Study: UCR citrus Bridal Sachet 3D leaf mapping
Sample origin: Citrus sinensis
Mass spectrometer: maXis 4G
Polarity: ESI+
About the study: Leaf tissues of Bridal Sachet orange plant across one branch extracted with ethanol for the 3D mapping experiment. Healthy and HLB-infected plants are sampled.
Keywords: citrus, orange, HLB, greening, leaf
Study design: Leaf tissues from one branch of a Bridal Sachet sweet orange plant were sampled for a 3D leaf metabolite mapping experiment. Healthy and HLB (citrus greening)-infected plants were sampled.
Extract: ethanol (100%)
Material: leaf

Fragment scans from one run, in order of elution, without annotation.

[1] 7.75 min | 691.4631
133.086 60, 134.087 16, 165.092 17, 177.112 24, 221.142 17, 277.213 38, 279.158 21, 321.240 41, 603.418 15, 691.468 100

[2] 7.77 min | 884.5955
89.062 19, 149.015 11, 149.100 9, 177.117 8, 219.130 7, 223.135 7, 233.182 13, 277.209 14, 741.915 7, 884.598 100

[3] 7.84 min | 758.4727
122.050 2, 127.038 4, 216.094 5, 243.082 2, 244.121 2, 278.222 2, 685.388 3, 754.522 8, 755.514 6, 758.475 100

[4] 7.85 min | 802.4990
234.170 4, 235.195 5, 246.102 4, 276.117 5, 435.222 6, 729.401 7, 781.526 6, 798.537 12, 798.820 4, 802.502 100

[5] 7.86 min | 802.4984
183.110 3, 244.116 4, 271.150 6, 287.138 3, 331.183 4, 375.197 3, 465.250 4, 798.552 17, 799.554 9, 802.500 100

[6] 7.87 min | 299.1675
168.974 8, 183.074 9, 189.039 7, 207.018 12, 209.057 10, 226.911 8, 234.899 12, 283.071 8, 283.181 29, 299.167 100

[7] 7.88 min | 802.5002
177.109 3, 287.143 3, 301.155 3, 375.196 6, 435.222 4, 781.522 3, 798.544 13, 799.549 4, 800.611 4, 802.505 100

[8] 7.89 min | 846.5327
171.989 12, 205.033 11, 271.146 13, 287.158 17, 680.425 13, 716.873 17, 807.992 19, 842.578 28, 844.579 16, 846.521 100

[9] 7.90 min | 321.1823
135.078 11, 172.025 10, 237.048 10, 273.190 10, 274.058 9, 285.148 12, 295.096 11, 297.875 14, 299.059 15, 321.184 100

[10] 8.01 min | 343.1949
182.890 9, 186.896 10, 207.057 12, 274.971 10, 285.993 11, 289.011 16, 291.105 12, 321.117 12, 327.209 10, 343.192 100

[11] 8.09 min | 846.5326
201.032 6, 567.335 5, 703.204 6, 703.861 6, 807.990 7, 842.563 12, 842.590 14, 843.272 6, 843.569 7, 846.526 100

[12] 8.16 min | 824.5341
133.087 19, 177.105 20, 233.190 23, 277.214 13, 278.219 10, 357.972 10, 522.909 8, 616.251 8, 757.484 10, 824.544 100

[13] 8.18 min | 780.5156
133.081 10, 147.079 10, 151.008 10, 177.109 10, 233.187 25, 277.231 15, 321.241 15, 514.865 7, 667.386 7, 780.512 100

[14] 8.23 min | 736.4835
133.083 15, 147.080 21, 150.067 11, 221.136 10, 233.194 22, 277.217 21, 278.220 23, 309.175 13, 321.235 15, 736.482 100

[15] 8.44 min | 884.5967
89.047 12, 133.084 18, 167.941 8, 171.066 9, 277.221 26, 278.215 9, 419.318 9, 458.915 10, 671.085 10, 884.590 100

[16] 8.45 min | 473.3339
87.044 49, 89.063 45, 121.064 45, 133.084 100, 277.217 85, 359.208 84, 360.207 46, 411.231 62, 427.301 57, 471.331 79

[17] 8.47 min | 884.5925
133.082 41, 150.102 12, 177.120 13, 188.961 11, 233.183 23, 237.108 12, 281.168 11, 463.251 12, 868.563 12, 884.589 100

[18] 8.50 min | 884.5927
89.055 17, 133.081 23, 134.091 10, 209.119 8, 233.194 15, 277.219 26, 350.124 9, 867.545 10, 868.567 10, 884.588 100

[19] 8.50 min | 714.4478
127.037 3, 133.084 3, 331.170 3, 332.886 3, 463.253 6, 641.356 3, 695.674 3, 710.501 3, 711.504 4, 714.447 100

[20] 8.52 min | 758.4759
89.060 7, 130.997 5, 193.105 6, 232.087 11, 289.015 5, 507.270 6, 523.271 5, 755.531 5, 756.827 6, 758.470 100

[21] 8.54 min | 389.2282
177.110 4, 203.061 4, 211.170 6, 254.960 6, 320.910 5, 331.083 5, 341.958 4, 387.221 42, 387.714 5, 389.227 100

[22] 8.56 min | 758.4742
233.170 6, 243.112 4, 259.115 6, 271.153 7, 331.171 5, 435.215 5, 685.361 6, 686.380 8, 754.505 6, 758.473 100

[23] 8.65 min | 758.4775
189.005 3, 199.086 3, 235.204 3, 246.109 3, 278.223 3, 435.215 3, 683.738 3, 737.492 4, 754.515 5, 758.475 100

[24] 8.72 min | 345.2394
118.045 10, 133.085 7, 164.078 4, 177.111 5, 208.987 5, 277.097 10, 327.207 4, 343.195 19, 343.692 6, 345.240 100

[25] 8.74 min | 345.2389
80.944 8, 193.947 18, 202.870 8, 219.176 7, 250.974 8, 283.086 10, 327.198 8, 343.192 25, 343.716 15, 345.237 100

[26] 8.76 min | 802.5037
315.182 6, 370.880 6, 393.742 6, 463.243 6, 617.183 5, 781.516 8, 798.547 13, 799.410 5, 799.550 8, 802.507 100

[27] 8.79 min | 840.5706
89.059 10, 118.964 9, 121.063 15, 133.092 9, 177.112 17, 233.187 30, 243.116 10, 823.534 18, 824.546 10, 840.566 100

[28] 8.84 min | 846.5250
119.052 10, 149.091 10, 199.085 10, 243.105 10, 246.143 11, 392.037 11, 421.111 10, 807.995 10, 842.575 14, 846.528 100

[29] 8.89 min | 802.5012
164.110 4, 193.103 4, 299.930 4, 331.187 4, 375.199 6, 567.304 6, 729.398 5, 798.556 18, 799.556 9, 802.503 100

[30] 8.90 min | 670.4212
171.054 4, 183.100 4, 232.093 5, 246.109 3, 259.127 4, 260.120 4, 597.306 6, 667.456 5, 668.417 4, 670.422 100

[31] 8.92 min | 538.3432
172.061 3, 188.057 3, 199.093 8, 232.094 3, 255.156 3, 303.138 4, 437.244 3, 507.482 5, 518.367 3, 538.341 100

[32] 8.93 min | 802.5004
88.049 3, 213.105 3, 216.087 3, 271.134 3, 481.918 3, 513.094 3, 622.568 4, 782.496 4, 798.539 7, 802.504 100

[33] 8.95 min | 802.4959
89.057 11, 148.084 7, 183.095 7, 187.148 6, 195.122 8, 442.975 7, 798.556 16, 799.540 8, 800.181 6, 802.501 100

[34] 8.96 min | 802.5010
87.034 5, 155.068 5, 156.048 4, 199.097 4, 262.918 4, 296.189 4, 523.259 5, 551.296 4, 798.545 12, 802.498 100

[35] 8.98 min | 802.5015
213.099 5, 234.190 7, 266.885 5, 375.197 7, 673.006 7, 729.417 7, 745.263 5, 798.553 8, 799.545 10, 802.498 100

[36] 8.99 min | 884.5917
89.057 6, 133.086 7, 147.061 6, 175.098 5, 177.118 5, 233.187 10, 283.215 6, 867.559 11, 868.575 6, 884.600 100

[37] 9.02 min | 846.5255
89.057 7, 212.914 7, 233.179 8, 243.115 7, 450.869 5, 485.230 5, 773.410 7, 808.011 23, 842.582 9, 846.524 100

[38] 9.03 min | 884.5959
89.056 5, 133.084 8, 165.089 8, 433.294 8, 508.970 6, 509.264 5, 635.704 6, 867.543 8, 867.591 7, 884.600 100

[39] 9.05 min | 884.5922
89.059 18, 147.080 20, 172.123 12, 177.113 11, 185.114 10, 233.194 34, 234.193 9, 265.148 12, 277.216 23, 884.598 100

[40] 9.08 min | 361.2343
131.001 6, 149.015 7, 197.010 6, 228.052 8, 318.009 5, 357.038 4, 361.232 100

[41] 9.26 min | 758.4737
115.055 5, 419.223 7, 435.218 5, 437.295 5, 479.248 6, 523.259 6, 737.501 5, 754.527 11, 755.529 7, 758.472 100

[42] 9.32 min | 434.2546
133.084 17, 213.987 9, 221.133 11, 271.149 17, 351.964 10, 375.193 10, 415.339 11, 431.765 11, 432.246 11, 434.253 100

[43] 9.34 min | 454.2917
165.086 39, 221.141 51, 234.196 41, 268.155 37, 313.207 37, 357.671 38, 377.153 43, 387.224 100, 389.223 33, 452.307 56

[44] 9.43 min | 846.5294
140.058 7, 226.948 8, 248.918 9, 418.721 7, 507.285 7, 773.460 6, 807.997 15, 842.587 15, 843.567 12, 846.528 100

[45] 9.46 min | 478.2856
89.060 76, 210.113 62, 251.036 62, 277.208 65, 307.098 65, 363.182 100, 411.232 93, 419.236 71, 442.105 62, 467.304 89

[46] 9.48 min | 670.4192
87.042 2, 171.061 3, 185.078 3, 243.122 4, 271.146 4, 331.166 2, 463.245 3, 597.311 2, 666.471 3, 670.421 100

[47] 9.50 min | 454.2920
104.056 35, 133.086 52, 135.089 35, 169.022 28, 254.140 83, 311.113 31, 389.215 100, 405.203 31, 451.299 37, 452.295 80

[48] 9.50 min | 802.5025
87.043 4, 186.083 3, 233.186 4, 246.122 4, 287.142 3, 299.886 4, 303.138 4, 669.411 3, 798.554 8, 802.501 100

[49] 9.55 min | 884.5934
89.057 17, 175.091 7, 233.187 16, 243.122 6, 251.080 6, 277.214 7, 867.576 10, 868.565 6, 881.507 8, 884.590 100

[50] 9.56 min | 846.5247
133.083 7, 257.144 7, 431.867 7, 551.314 6, 646.806 7, 808.023 10, 842.562 24, 843.524 12, 843.583 19, 846.519 100

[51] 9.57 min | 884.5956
89.061 11, 133.087 23, 147.080 18, 165.089 16, 178.112 12, 233.188 25, 277.220 28, 788.624 11, 867.565 16, 884.597 100

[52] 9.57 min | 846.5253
213.157 7, 278.236 7, 303.880 8, 498.876 7, 548.884 8, 714.729 6, 807.968 8, 808.016 17, 842.585 22, 846.528 100

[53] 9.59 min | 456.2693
121.066 39, 130.098 39, 177.111 46, 188.099 71, 303.145 48, 327.711 37, 389.212 46, 445.264 61, 453.765 37, 456.265 100

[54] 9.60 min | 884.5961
89.062 29, 133.085 10, 135.079 10, 233.191 13, 277.219 15, 321.246 9, 843.982 10, 867.569 9, 868.566 10, 884.596 100

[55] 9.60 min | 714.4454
203.066 2, 227.130 2, 243.120 2, 259.113 6, 287.146 5, 359.206 2, 375.197 4, 710.489 3, 711.481 6, 714.448 100

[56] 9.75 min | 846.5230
228.890 10, 232.092 10, 261.217 11, 521.239 12, 807.981 24, 808.018 18, 842.571 23, 842.606 24, 843.560 18, 846.519 100

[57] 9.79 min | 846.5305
87.047 7, 277.073 6, 278.221 7, 567.288 10, 595.334 10, 808.003 21, 842.586 21, 843.539 13, 843.587 17, 846.526 100

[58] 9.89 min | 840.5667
133.081 13, 165.088 11, 183.101 7, 233.186 20, 265.155 8, 523.281 7, 823.512 8, 823.545 16, 824.535 8, 840.565 100

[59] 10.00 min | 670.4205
80.946 3, 120.055 3, 199.095 3, 287.148 3, 303.143 5, 391.192 5, 666.468 4, 667.419 3, 667.495 3, 670.423 100

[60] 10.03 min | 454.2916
89.058 63, 128.029 59, 133.083 80, 140.087 57, 210.114 72, 243.115 59, 389.216 69, 429.182 69, 446.252 76, 451.291 100

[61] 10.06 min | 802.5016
148.082 3, 215.095 5, 287.145 8, 567.302 4, 782.533 3, 798.548 6, 799.483 3, 799.549 8, 800.083 4, 802.504 100

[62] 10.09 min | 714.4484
171.058 4, 233.183 3, 375.187 2, 375.224 3, 391.193 3, 641.344 2, 694.470 3, 710.503 4, 711.502 7, 714.447 100

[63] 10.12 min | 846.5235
133.083 8, 233.188 9, 507.305 7, 519.797 7, 773.404 7, 808.005 24, 842.559 14, 843.586 9, 843.668 7, 846.526 100

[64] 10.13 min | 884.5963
89.056 8, 149.129 6, 233.185 11, 235.203 5, 277.215 21, 303.229 7, 312.201 4, 403.164 5, 867.574 8, 884.592 100

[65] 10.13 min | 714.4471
199.091 5, 243.115 6, 287.141 5, 331.179 4, 375.192 4, 391.176 4, 463.249 6, 710.484 6, 711.513 3, 714.446 100

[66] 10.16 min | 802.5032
171.060 5, 199.088 3, 287.141 5, 347.176 4, 463.246 4, 551.314 3, 730.416 4, 798.545 19, 799.551 8, 802.502 100

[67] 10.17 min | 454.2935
89.060 29, 124.080 22, 210.116 20, 221.139 25, 232.129 33, 233.183 53, 277.209 26, 389.716 23, 451.298 100, 452.293 36

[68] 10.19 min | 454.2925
121.063 27, 166.092 45, 176.103 34, 200.097 28, 217.111 23, 255.162 34, 389.218 32, 445.776 35, 451.295 100, 452.296 27

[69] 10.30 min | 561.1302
89.058 5, 93.067 4, 133.084 8, 221.140 5, 233.191 5, 321.243 5, 447.253 6, 559.131 100, 559.386 10, 561.127 21

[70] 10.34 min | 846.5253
234.185 6, 304.998 6, 773.460 6, 786.931 7, 808.003 19, 808.992 6, 825.540 7, 832.586 7, 842.575 32, 846.530 100

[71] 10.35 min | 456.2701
210.114 8, 304.693 7, 315.188 8, 327.932 8, 348.214 8, 364.799 9, 367.209 8, 389.732 8, 442.716 10, 456.268 100

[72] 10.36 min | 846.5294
199.092 11, 272.888 6, 347.174 7, 534.561 8, 807.979 8, 809.151 6, 825.561 7, 842.580 20, 843.571 9, 846.522 100

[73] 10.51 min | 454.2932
133.085 28, 188.096 24, 221.135 26, 305.152 26, 329.159 26, 371.848 20, 389.215 46, 389.718 22, 445.291 27, 451.290 100

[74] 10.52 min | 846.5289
246.112 5, 375.197 6, 518.813 8, 686.441 7, 773.443 9, 807.997 13, 842.563 14, 842.601 9, 843.573 10, 846.527 100

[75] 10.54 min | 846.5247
216.088 8, 234.198 6, 283.171 6, 526.259 6, 773.441 6, 788.304 6, 808.000 18, 808.995 7, 842.568 16, 846.528 100

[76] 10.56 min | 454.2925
133.087 52, 182.085 55, 188.105 45, 199.130 65, 233.186 45, 389.203 72, 435.229 58, 445.276 99, 451.286 100, 452.269 46

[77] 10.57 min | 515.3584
89.059 36, 133.085 62, 177.110 29, 233.187 22, 277.223 19, 321.241 25, 403.226 50, 508.841 20, 509.337 24, 515.364 100

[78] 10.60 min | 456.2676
133.083 27, 227.123 13, 348.229 12, 363.168 17, 389.231 18, 389.714 13, 394.199 13, 445.274 14, 453.770 18, 456.270 100

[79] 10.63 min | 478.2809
89.059 22, 133.083 21, 144.077 16, 188.100 24, 277.215 17, 411.230 16, 411.738 15, 467.281 16, 476.310 16, 478.280 100

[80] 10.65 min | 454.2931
121.062 22, 133.086 41, 177.112 30, 178.127 22, 188.102 49, 233.129 33, 389.209 25, 445.283 33, 451.293 100, 452.295 22

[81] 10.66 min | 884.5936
87.042 12, 89.065 9, 106.055 7, 124.087 6, 133.069 6, 165.090 11, 233.188 18, 277.219 13, 867.558 11, 884.593 100

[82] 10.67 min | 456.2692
87.049 19, 133.083 18, 188.105 35, 221.133 20, 277.212 28, 315.167 16, 445.772 20, 446.282 17, 453.759 23, 456.269 100

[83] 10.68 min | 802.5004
131.075 3, 155.064 4, 420.190 3, 551.286 3, 729.403 4, 730.226 3, 794.637 3, 798.541 14, 799.569 5, 802.501 100

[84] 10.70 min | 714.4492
199.090 3, 271.146 2, 287.142 2, 375.198 3, 479.241 3, 641.347 4, 710.495 3, 710.526 3, 711.497 4, 714.448 100

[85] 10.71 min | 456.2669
89.057 24, 114.136 17, 121.063 19, 133.081 22, 209.114 18, 227.121 16, 232.130 23, 389.210 26, 389.716 26, 456.266 100

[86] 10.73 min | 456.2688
113.130 16, 144.074 22, 164.102 11, 166.091 12, 314.171 9, 390.228 10, 408.199 9, 453.795 22, 454.293 10, 456.267 100

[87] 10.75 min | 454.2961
133.088 45, 166.085 49, 191.104 53, 387.239 50, 389.208 100, 445.772 50, 446.298 58, 451.254 55, 451.295 80, 452.301 84

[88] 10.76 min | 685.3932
353.284 15, 399.165 11, 456.767 17, 520.321 12, 566.866 15, 663.013 11, 682.447 11, 683.400 61, 683.642 14, 685.398 100

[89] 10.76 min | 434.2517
89.054 12, 89.071 12, 158.962 11, 176.966 11, 177.116 13, 221.135 15, 232.125 11, 278.216 11, 432.269 18, 434.252 100

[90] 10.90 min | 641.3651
89.058 12, 172.011 11, 362.238 12, 392.231 15, 416.735 10, 459.283 12, 598.350 10, 629.333 11, 639.378 47, 641.374 100

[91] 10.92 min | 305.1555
89.061 9, 91.054 9, 93.958 7, 158.965 11, 166.969 9, 186.976 7, 207.064 10, 212.233 9, 285.020 7, 305.156 100

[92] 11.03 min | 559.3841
89.053 65, 121.065 44, 133.085 100, 221.134 40, 233.182 50, 253.140 43, 277.214 74, 322.237 33, 447.253 68, 559.389 89

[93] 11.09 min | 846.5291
199.091 4, 234.191 5, 303.136 4, 315.189 4, 419.223 5, 807.998 5, 826.542 7, 842.568 12, 843.590 6, 846.525 100

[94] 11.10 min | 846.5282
140.070 3, 171.065 4, 347.157 4, 612.338 4, 764.172 3, 773.434 5, 807.994 8, 842.558 9, 843.579 5, 846.523 100

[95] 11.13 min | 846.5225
271.147 4, 287.141 4, 419.223 6, 524.264 5, 567.313 5, 588.837 5, 842.571 10, 842.635 6, 843.586 11, 846.528 100

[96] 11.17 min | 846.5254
331.170 6, 563.974 5, 713.427 5, 757.483 6, 807.992 6, 808.030 4, 825.530 5, 842.573 17, 843.574 7, 846.531 100

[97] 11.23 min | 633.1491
223.057 10, 224.068 13, 225.034 9, 300.070 8, 357.064 10, 371.101 16, 372.102 12, 373.098 31, 447.113 7, 633.151 100

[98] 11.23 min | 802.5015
133.081 3, 200.101 3, 201.075 3, 391.193 3, 463.250 5, 479.243 4, 551.307 4, 798.559 9, 799.554 10, 802.503 100

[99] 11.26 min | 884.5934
87.043 10, 89.058 6, 92.983 5, 121.065 7, 233.191 6, 277.218 12, 321.238 7, 867.574 13, 868.582 9, 884.594 100

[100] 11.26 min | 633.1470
223.063 35, 224.069 14, 226.044 11, 266.991 14, 299.067 14, 355.058 12, 356.060 14, 361.013 11, 373.099 30, 633.150 100

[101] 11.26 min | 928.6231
165.086 15, 177.102 10, 233.191 15, 277.204 14, 523.951 10, 757.471 18, 807.560 11, 825.667 10, 911.586 10, 928.621 100

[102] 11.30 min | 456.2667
89.059 18, 121.055 9, 248.142 11, 276.156 10, 277.197 8, 291.200 8, 320.191 11, 453.753 10, 453.797 9, 456.268 100

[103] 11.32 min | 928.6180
121.064 10, 133.087 22, 135.079 10, 209.099 11, 233.182 13, 277.216 14, 656.709 10, 757.518 18, 806.513 10, 928.623 100

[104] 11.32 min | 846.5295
175.995 6, 234.192 6, 243.118 7, 375.208 7, 479.245 6, 807.999 11, 825.552 6, 842.562 26, 843.549 6, 846.524 100

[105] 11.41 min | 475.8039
89.059 100, 113.131 58, 124.077 46, 133.088 89, 177.109 49, 221.141 46, 233.184 42, 426.814 48, 460.290 54, 467.282 46

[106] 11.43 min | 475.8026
89.058 64, 133.081 72, 144.076 65, 166.090 100, 277.212 96, 408.750 93, 411.229 81, 411.727 80, 467.296 78, 475.801 87

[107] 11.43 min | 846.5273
166.089 5, 218.074 6, 221.134 5, 259.114 5, 331.169 5, 479.251 8, 567.295 6, 807.997 7, 842.570 22, 846.531 100

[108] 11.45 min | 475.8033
89.058 77, 133.084 72, 177.108 79, 178.113 50, 209.118 63, 221.137 63, 232.123 59, 277.217 68, 411.230 100, 467.792 61

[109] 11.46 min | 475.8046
89.057 44, 133.085 72, 261.126 48, 272.155 49, 276.152 52, 277.217 77, 316.188 53, 408.755 100, 409.245 72, 464.816 48

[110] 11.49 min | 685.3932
212.937 4, 233.185 7, 292.078 5, 415.070 5, 501.771 5, 544.306 4, 626.425 5, 669.417 5, 683.393 29, 685.387 100

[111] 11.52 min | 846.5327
133.088 5, 155.066 5, 243.121 11, 568.328 5, 808.016 7, 842.518 5, 842.581 19, 843.573 16, 844.597 5, 846.526 100

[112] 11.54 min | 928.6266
119.085 16, 149.096 14, 166.089 13, 247.926 13, 361.173 12, 407.009 15, 757.469 27, 789.446 13, 911.590 16, 928.614 100

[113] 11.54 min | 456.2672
121.063 9, 133.084 9, 166.091 12, 177.111 14, 188.099 12, 233.184 8, 267.899 9, 389.214 11, 391.195 9, 456.268 100

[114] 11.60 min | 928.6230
89.057 20, 135.112 11, 171.062 11, 233.190 30, 375.216 16, 435.958 15, 713.442 27, 757.467 50, 758.464 30, 928.622 100

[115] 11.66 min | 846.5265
133.090 5, 331.176 5, 479.244 6, 507.280 8, 611.316 5, 808.007 10, 842.564 12, 843.550 4, 843.599 8, 846.525 100

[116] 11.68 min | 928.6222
87.043 9, 89.056 17, 131.066 15, 147.082 13, 233.185 30, 234.189 13, 301.167 10, 757.469 20, 925.017 10, 928.621 100

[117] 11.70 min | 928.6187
147.080 41, 221.134 56, 233.187 97, 277.213 76, 368.790 43, 757.461 88, 758.478 100, 759.494 44, 791.985 57, 911.544 45

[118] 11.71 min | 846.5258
243.115 9, 315.178 5, 347.166 4, 523.286 7, 713.425 10, 807.990 8, 825.542 6, 842.584 16, 843.586 6, 846.525 100
